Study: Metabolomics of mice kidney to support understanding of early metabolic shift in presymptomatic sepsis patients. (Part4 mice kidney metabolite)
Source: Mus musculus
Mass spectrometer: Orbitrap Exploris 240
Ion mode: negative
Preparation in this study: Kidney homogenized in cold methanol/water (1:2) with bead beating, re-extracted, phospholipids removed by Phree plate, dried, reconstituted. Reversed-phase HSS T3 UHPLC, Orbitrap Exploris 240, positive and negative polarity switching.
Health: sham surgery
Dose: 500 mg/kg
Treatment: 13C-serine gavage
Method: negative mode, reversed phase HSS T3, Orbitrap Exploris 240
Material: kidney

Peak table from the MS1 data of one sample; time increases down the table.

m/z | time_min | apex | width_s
372.214 | 6.29 | 9.5e4 | 3
358.198 | 6.29 | 8.4e4 | 3
301.914 | 6.29 | 7.5e4 | 3
414.185 | 6.29 | 5.2e4 | 4
273.146 | 6.31 | 2.6e5 | 3
657.358 | 6.31 | 1.3e5 | 3
344.219 | 6.31 | 1.0e5 | 3
778.927 | 6.31 | 8.1e4 | 3
542.245 | 6.31 | 7.3e4 | 3
748.359 | 6.31 | 6.4e4 | 3
407.193 | 6.32 | 2.2e5 | 3
345.125 | 6.32 | 1.5e5 | 3
733.847 | 6.32 | 1.4e5 | 3
357.025 | 6.32 | 1.4e5 | 3
692.293 | 6.32 | 1.0e5 | 3
403.220 | 6.32 | 8.2e4 | 3
358.014 | 6.32 | 6.6e4 | 3
415.220 | 6.32 | 6.1e4 | 5
303.005 | 6.32 | 5.7e4 | 3
346.198 | 6.32 | 5.2e4 | 3
329.081 | 6.33 | 4.0e5 | 3
343.148 | 6.33 | 3.5e5 | 3
297.143 | 6.33 | 3.2e5 | 3
102.949 | 6.33 | 2.7e5 | 64
328.073 | 6.33 | 2.6e5 | 3
319.052 | 6.33 | 2.6e5 | 3
220.065 | 6.33 | 2.3e5 | 3
357.251 | 6.33 | 1.9e5 | 3
372.083 | 6.33 | 1.7e5 | 3
370.084 | 6.33 | 1.6e5 | 3
365.131 | 6.33 | 1.5e5 | 3
512.230 | 6.33 | 1.4e5 | 3
230.153 | 6.33 | 1.4e5 | 3
397.068 | 6.33 | 1.4e5 | 3
387.055 | 6.33 | 1.3e5 | 3
513.237 | 6.33 | 1.2e5 | 3
318.044 | 6.33 | 1.2e5 | 3
321.049 | 6.33 | 1.1e5 | 3
442.065 | 6.33 | 1.1e5 | 3
265.133 | 6.33 | 8.6e4 | 3
185.166 | 6.33 | 8.5e4 | 3
358.084 | 6.33 | 8.4e4 | 3
475.011 | 6.33 | 8.4e4 | 3
362.054 | 6.33 | 8.2e4 | 3
515.235 | 6.33 | 7.9e4 | 5
571.214 | 6.33 | 7.4e4 | 3
314.134 | 6.33 | 7.1e4 | 3
316.152 | 6.33 | 7.1e4 | 3
377.027 | 6.33 | 6.8e4 | 3
333.076 | 6.33 | 6.4e4 | 3
378.035 | 6.33 | 6.2e4 | 3
465.055 | 6.33 | 5.2e4 | 3
342.058 | 6.33 | 5.2e4 | 3
378.203 | 6.34 | 1.6e5 | 3
748.868 | 6.34 | 1.4e5 | 3
267.081 | 6.34 | 9.4e4 | 3
314.209 | 6.34 | 8.1e4 | 2
769.412 | 6.34 | 6.0e4 | 4
438.073 | 6.34 | 5.9e4 | 3
529.300 | 6.34 | 5.3e4 | 3
458.299 | 6.34 | 5.0e4 | 5
444.196 | 6.35 | 1.7e5 | 3
652.840 | 6.35 | 1.2e5 | 2
366.180 | 6.35 | 1.1e5 | 3
359.172 | 6.35 | 7.3e4 | 3
456.295 | 6.35 | 4.9e4 | 3
676.324 | 6.36 | 2.7e5 | 3
165.019 | 6.36 | 2.4e5 | 5
290.115 | 6.36 | 2.3e5 | 3
121.029 | 6.36 | 1.1e5 | 5
779.378 | 6.36 | 1.1e5 | 3
724.879 | 6.36 | 8.6e4 | 3
910.465 | 6.36 | 6.9e4 | 3
427.174 | 6.36 | 6.9e4 | 3
505.192 | 6.36 | 6.1e4 | 3
228.088 | 6.36 | 5.9e4 | 3
380.183 | 6.36 | 5.8e4 | 3
819.429 | 6.37 | 2.2e5 | 3
780.920 | 6.37 | 9.2e4 | 3
434.226 | 6.37 | 7.7e4 | 3
969.465 | 6.37 | 7.0e4 | 3
625.819 | 6.37 | 6.4e4 | 3
501.182 | 6.37 | 6.1e4 | 3
596.378 | 6.37 | 4.8e4 | 3
485.223 | 6.38 | 1.9e5 | 3
331.141 | 6.38 | 1.6e5 | 3
408.063 | 6.38 | 1.6e5 | 3
317.126 | 6.38 | 1.5e5 | 3
260.104 | 6.38 | 1.4e5 | 3
327.135 | 6.38 | 1.3e5 | 2
407.207 | 6.38 | 1.2e5 | 4
447.224 | 6.38 | 1.1e5 | 3
398.034 | 6.38 | 1.0e5 | 3
845.440 | 6.38 | 9.6e4 | 3
352.164 | 6.38 | 4.8e4 | 3
948.954 | 6.39 | 1.4e5 | 3
401.204 | 6.39 | 9.0e4 | 3
449.252 | 6.39 | 9.0e4 | 3
478.181 | 6.39 | 8.7e4 | 4
473.186 | 6.39 | 6.1e4 | 4
350.172 | 6.39 | 5.5e4 | 3
344.219 | 6.41 | 1.2e5 | 3
619.274 | 6.42 | 2.9e5 | 3
274.120 | 6.42 | 2.4e5 | 3
391.115 | 6.42 | 1.4e5 | 2
406.050 | 6.42 | 1.4e5 | 3
414.186 | 6.42 | 9.5e4 | 3
336.170 | 6.42 | 8.8e4 | 3
602.266 | 6.42 | 7.3e4 | 3
358.198 | 6.42 | 6.6e4 | 3
304.130 | 6.43 | 2.7e5 | 3
647.327 | 6.43 | 1.8e5 | 3
300.193 | 6.43 | 1.7e5 | 3
556.260 | 6.43 | 1.4e5 | 3
478.244 | 6.43 | 1.0e5 | 3
396.022 | 6.43 | 8.7e4 | 3
334.177 | 6.43 | 8.5e4 | 5
346.198 | 6.43 | 8.2e4 | 4
519.208 | 6.43 | 7.2e4 | 3
524.249 | 6.43 | 6.5e4 | 3
558.220 | 6.43 | 6.2e4 | 2
275.023 | 6.43 | 6.0e4 | 3
576.265 | 6.43 | 5.6e4 | 2
175.061 | 6.44 | 3.0e5 | 3
214.109 | 6.44 | 1.0e5 | 6
515.234 | 6.44 | 5.7e4 | 3
405.214 | 6.44 | 5.2e4 | 3
428.194 | 6.44 | 5.2e4 | 3
779.432 | 6.44 | 5.1e4 | 3
480.160 | 6.44 | 5.0e4 | 6
158.082 | 6.45 | 1.5e5 | 3
460.191 | 6.45 | 1.4e5 | 3
213.964 | 6.45 | 1.3e5 | 4
438.073 | 6.45 | 9.2e4 | 3
360.177 | 6.45 | 8.9e4 | 3
382.175 | 6.45 | 8.8e4 | 3
407.143 | 6.45 | 7.6e4 | 3
428.044 | 6.45 | 7.3e4 | 3
390.019 | 6.45 | 6.8e4 | 3
383.046 | 6.45 | 5.3e4 | 3
356.984 | 6.46 | 3.2e5 | 3
332.125 | 6.46 | 2.0e5 | 3
321.007 | 6.46 | 1.8e5 | 3
278.125 | 6.46 | 1.8e5 | 3
270.093 | 6.46 | 1.8e5 | 3
330.204 | 6.46 | 9.9e4 | 5
346.112 | 6.46 | 7.6e4 | 3
323.004 | 6.46 | 6.5e4 | 3
392.183 | 6.46 | 5.8e4 | 3
379.990 | 6.46 | 5.8e4 | 3
365.018 | 6.46 | 5.4e4 | 3
536.236 | 6.46 | 4.8e4 | 3
314.209 | 6.47 | 2.2e5 | 3
167.035 | 6.47 | 1.7e5 | 3
534.294 | 6.47 | 1.2e5 | 3
389.223 | 6.47 | 9.7e4 | 3
390.134 | 6.47 | 9.0e4 | 3
378.065 | 6.48 | 3.7e5 | 3
586.270 | 6.48 | 2.1e5 | 3
368.036 | 6.48 | 1.4e5 | 3
357.214 | 6.48 | 1.3e5 | 3
343.096 | 6.48 | 1.1e5 | 3
508.255 | 6.48 | 9.6e4 | 3
311.159 | 6.48 | 9.2e4 | 3
369.044 | 6.48 | 6.7e4 | 3
535.276 | 6.48 | 5.6e4 | 3
342.088 | 6.48 | 5.6e4 | 3
332.165 | 6.49 | 2.1e5 | 3
428.251 | 6.49 | 6.9e4 | 3
446.158 | 6.49 | 6.5e4 | 5
375.120 | 6.50 | 2.5e5 | 3
396.021 | 6.50 | 2.4e5 | 3
644.305 | 6.50 | 2.2e5 | 3
456.294 | 6.50 | 1.8e5 | 3
516.315 | 6.50 | 1.4e5 | 2
582.276 | 6.50 | 9.3e4 | 3
375.170 | 6.50 | 7.2e4 | 3
859.992 | 6.50 | 6.0e4 | 3
499.239 | 6.52 | 3.4e5 | 5
421.223 | 6.52 | 2.0e5 | 4
216.124 | 6.52 | 1.9e5 | 3
151.040 | 6.52 | 1.5e5 | 3
318.110 | 6.52 | 1.0e5 | 2
681.840 | 6.52 | 1.0e5 | 3
507.319 | 6.52 | 1.0e5 | 2
271.166 | 6.52 | 9.8e4 | 3
448.241 | 6.52 | 9.0e4 | 5
257.049 | 6.52 | 5.9e4 | 3
377.133 | 6.53 | 3.1e5 | 3
385.246 | 6.53 | 2.9e5 | 5
331.128 | 6.53 | 2.6e5 | 3
363.065 | 6.53 | 2.1e5 | 3
388.005 | 6.53 | 2.0e5 | 3
649.393 | 6.53 | 1.9e5 | 3
353.036 | 6.53 | 1.3e5 | 3
743.911 | 6.53 | 1.3e5 | 3
390.002 | 6.53 | 1.2e5 | 3
399.115 | 6.53 | 1.2e5 | 3
364.188 | 6.53 | 1.1e5 | 3
390.170 | 6.53 | 1.0e5 | 3
365.065 | 6.53 | 9.7e4 | 3
389.012 | 6.53 | 9.5e4 | 3
392.219 | 6.53 | 8.7e4 | 3
529.295 | 6.53 | 8.5e4 | 3
307.130 | 6.53 | 8.1e4 | 3
362.056 | 6.53 | 7.5e4 | 3
399.272 | 6.53 | 7.4e4 | 3
901.982 | 6.53 | 7.4e4 | 3
796.361 | 6.53 | 7.2e4 | 3
406.067 | 6.53 | 7.2e4 | 3
465.200 | 6.53 | 6.2e4 | 3
421.040 | 6.53 | 6.0e4 | 3
478.181 | 6.53 | 5.9e4 | 5
476.050 | 6.53 | 5.4e4 | 3
358.198 | 6.54 | 2.8e5 | 3
188.093 | 6.54 | 2.3e5 | 3
295.112 | 6.54 | 2.2e5 | 3
489.236 | 6.54 | 1.8e5 | 3
137.024 | 6.54 | 1.7e5 | 3
598.234 | 6.54 | 1.5e5 | 3
520.218 | 6.54 | 1.2e5 | 3
547.237 | 6.54 | 8.0e4 | 3
443.251 | 6.54 | 6.7e4 | 3
482.262 | 6.54 | 5.9e4 | 3
671.343 | 6.54 | 4.8e4 | 3
655.416 | 6.55 | 2.3e5 | 3
599.274 | 6.55 | 1.9e5 | 3
785.898 | 6.55 | 1.3e5 | 3
526.252 | 6.55 | 4.9e4 | 3
319.140 | 6.55 | 4.9e4 | 3
529.250 | 6.56 | 1.3e5 | 3
780.916 | 6.56 | 8.8e4 | 3
451.234 | 6.56 | 8.0e4 | 2
403.199 | 6.56 | 7.8e4 | 5
457.191 | 6.56 | 7.7e4 | 4
386.249 | 6.56 | 6.2e4 | 5
145.051 | 6.56 | 4.7e4 | 4
444.196 | 6.57 | 2.4e5 | 3
416.144 | 6.57 | 9.3e4 | 3
402.076 | 6.57 | 5.3e4 | 3
654.334 | 6.58 | 1.7e5 | 3
430.181 | 6.58 | 1.6e5 | 3
692.399 | 6.58 | 7.2e4 | 5
531.209 | 6.58 | 5.8e4 | 3
370.033 | 6.59 | 1.6e5 | 3
384.099 | 6.59 | 1.4e5 | 3
379.146 | 6.59 | 1.3e5 | 3
456.081 | 6.59 | 9.2e4 | 3
401.071 | 6.59 | 9.0e4 | 3
359.140 | 6.59 | 8.2e4 | 3
332.060 | 6.59 | 7.8e4 | 3
371.040 | 6.59 | 7.4e4 | 3
470.310 | 6.59 | 7.0e4 | 3
431.215 | 6.59 | 6.3e4 | 3
275.023 | 6.59 | 6.3e4 | 4
335.065 | 6.59 | 5.2e4 | 3
544.372 | 6.60 | 3.6e5 | 3
343.096 | 6.60 | 3.5e5 | 3
311.159 | 6.60 | 3.3e5 | 3
458.212 | 6.60 | 3.0e5 | 3
368.036 | 6.60 | 2.3e5 | 3
380.196 | 6.60 | 2.3e5 | 5
530.356 | 6.60 | 2.0e5 | 3
333.068 | 6.60 | 1.6e5 | 3
386.099 | 6.60 | 1.6e5 | 3
342.088 | 6.60 | 1.6e5 | 3
414.186 | 6.60 | 1.4e5 | 3
578.356 | 6.60 | 1.3e5 | 3
369.044 | 6.60 | 1.3e5 | 3
415.220 | 6.60 | 1.1e5 | 4
372.099 | 6.60 | 1.1e5 | 3
411.083 | 6.60 | 1.0e5 | 3
344.219 | 6.60 | 8.8e4 | 3
279.148 | 6.60 | 8.7e4 | 3
328.149 | 6.60 | 8.0e4 | 3
334.178 | 6.60 | 7.9e4 | 4
695.794 | 6.60 | 7.6e4 | 2
953.999 | 6.60 | 7.1e4 | 3
347.092 | 6.60 | 7.0e4 | 3
489.027 | 6.60 | 6.8e4 | 3
376.070 | 6.60 | 6.6e4 | 3
413.204 | 6.60 | 6.2e4 | 3
102.934 | 6.60 | 5.7e4 | 27
616.312 | 6.61 | 1.7e5 | 3
710.855 | 6.61 | 1.6e5 | 3
444.226 | 6.61 | 1.3e5 | 3
714.880 | 6.61 | 1.2e5 | 3
400.170 | 6.61 | 1.1e5 | 4
390.224 | 6.61 | 1.0e5 | 4
615.410 | 6.61 | 1.0e5 | 3
392.218 | 6.61 | 9.4e4 | 3
380.182 | 6.61 | 7.8e4 | 3
631.403 | 6.61 | 7.7e4 | 3
366.146 | 6.61 | 6.4e4 | 5
448.170 | 6.61 | 6.3e4 | 3
370.154 | 6.61 | 5.7e4 | 3
399.273 | 6.63 | 4.0e5 | 3
333.113 | 6.63 | 2.9e5 | 2
436.246 | 6.63 | 1.6e5 | 2
501.218 | 6.63 | 1.3e5 | 3
387.225 | 6.63 | 1.1e5 | 3
431.251 | 6.63 | 1.1e5 | 3
380.230 | 6.63 | 8.7e4 | 6
447.105 | 6.63 | 7.6e4 | 2
423.202 | 6.63 | 6.8e4 | 7
601.320 | 6.63 | 6.7e4 | 3
203.092 | 6.63 | 6.5e4 | 3
330.167 | 6.63 | 5.2e4 | 3
485.223 | 6.64 | 3.8e5 | 3
705.407 | 6.64 | 2.6e5 | 3
407.206 | 6.64 | 2.4e5 | 3
783.424 | 6.64 | 1.8e5 | 3
732.427 | 6.64 | 1.5e5 | 3
669.431 | 6.64 | 1.5e5 | 3
74.025 | 6.64 | 1.4e5 | 3
336.989 | 6.64 | 1.4e5 | 3
417.235 | 6.64 | 1.4e5 | 3
715.436 | 6.64 | 1.3e5 | 3
434.226 | 6.64 | 1.3e5 | 3
371.230 | 6.64 | 1.3e5 | 5
260.054 | 6.64 | 1.0e5 | 3
916.452 | 6.64 | 7.4e4 | 3
229.119 | 6.64 | 6.6e4 | 3
489.124 | 6.65 | 3.0e5 | 3
375.131 | 6.65 | 2.8e5 | 3
421.137 | 6.65 | 2.7e5 | 3
411.108 | 6.65 | 2.3e5 | 3
357.214 | 6.65 | 1.6e5 | 3
438.127 | 6.65 | 1.5e5 | 3
344.165 | 6.65 | 1.2e5 | 3
255.089 | 6.65 | 1.0e5 | 3
471.207 | 6.65 | 9.3e4 | 3
512.228 | 6.65 | 7.6e4 | 3
858.384 | 6.65 | 6.6e4 | 3
539.247 | 6.65 | 6.1e4 | 3
434.114 | 6.65 | 6.0e4 | 3
413.104 | 6.65 | 5.5e4 | 3
326.209 | 6.66 | 2.7e5 | 3
357.178 | 6.66 | 2.6e5 | 2
514.325 | 6.66 | 2.5e5 | 3
545.276 | 6.66 | 2.3e5 | 3
430.181 | 6.66 | 2.0e5 | 3
159.066 | 6.66 | 1.3e5 | 4
471.172 | 6.66 | 8.7e4 | 3
279.084 | 6.66 | 8.3e4 | 3
488.273 | 6.66 | 6.9e4 | 3
456.283 | 6.67 | 2.7e5 | 3
314.209 | 6.67 | 2.1e5 | 3
241.119 | 6.67 | 1.9e5 | 3
904.959 | 6.67 | 1.7e5 | 3
360.214 | 6.67 | 1.4e5 | 4
350.185 | 6.67 | 1.3e5 | 3
428.201 | 6.67 | 1.1e5 | 3
373.188 | 6.67 | 1.0e5 | 3
445.230 | 6.67 | 7.3e4 | 8
429.236 | 6.67 | 7.1e4 | 7
260.150 | 6.67 | 5.7e4 | 4
443.251 | 6.67 | 5.5e4 | 3
320.162 | 6.67 | 5.4e4 | 3
391.198 | 6.67 | 5.4e4 | 2
549.218 | 6.67 | 5.2e4 | 5
433.257 | 6.67 | 5.0e4 | 3
344.182 | 6.68 | 2.5e5 | 3
638.279 | 6.68 | 2.4e5 | 3
368.036 | 6.68 | 2.2e5 | 3
372.099 | 6.68 | 1.4e5 | 3
558.387 | 6.68 | 1.2e5 | 3
392.183 | 6.68 | 1.1e5 | 5
456.081 | 6.68 | 9.4e4 | 3
769.888 | 6.68 | 7.2e4 | 3
570.275 | 6.68 | 6.4e4 | 3
503.309 | 6.68 | 5.2e4 | 4
576.239 | 6.69 | 3.6e5 | 3
311.159 | 6.69 | 3.4e5 | 3
343.096 | 6.69 | 2.7e5 | 5
358.198 | 6.69 | 2.5e5 | 3
170.082 | 6.69 | 2.1e5 | 3
333.068 | 6.69 | 1.7e5 | 3
379.146 | 6.69 | 1.4e5 | 3
342.088 | 6.69 | 1.4e5 | 3
345.096 | 6.69 | 1.3e5 | 3
384.099 | 6.69 | 1.3e5 | 5
279.148 | 6.69 | 1.3e5 | 3
411.084 | 6.69 | 1.2e5 | 3
401.241 | 6.69 | 1.2e5 | 9
419.121 | 6.69 | 1.1e5 | 3
244.169 | 6.69 | 1.1e5 | 3
386.098 | 6.69 | 9.4e4 | 5
328.149 | 6.69 | 9.1e4 | 3
401.071 | 6.69 | 8.5e4 | 3
414.167 | 6.69 | 8.4e4 | 3
394.198 | 6.69 | 7.6e4 | 3
489.027 | 6.69 | 7.3e4 | 3
293.114 | 6.69 | 7.1e4 | 3
505.303 | 6.69 | 5.9e4 | 3
754.375 | 6.69 | 5.6e4 | 3
376.070 | 6.69 | 5.5e4 | 4
414.215 | 6.69 | 5.2e4 | 5
347.091 | 6.69 | 4.8e4 | 3
261.124 | 6.70 | 3.9e5 | 3
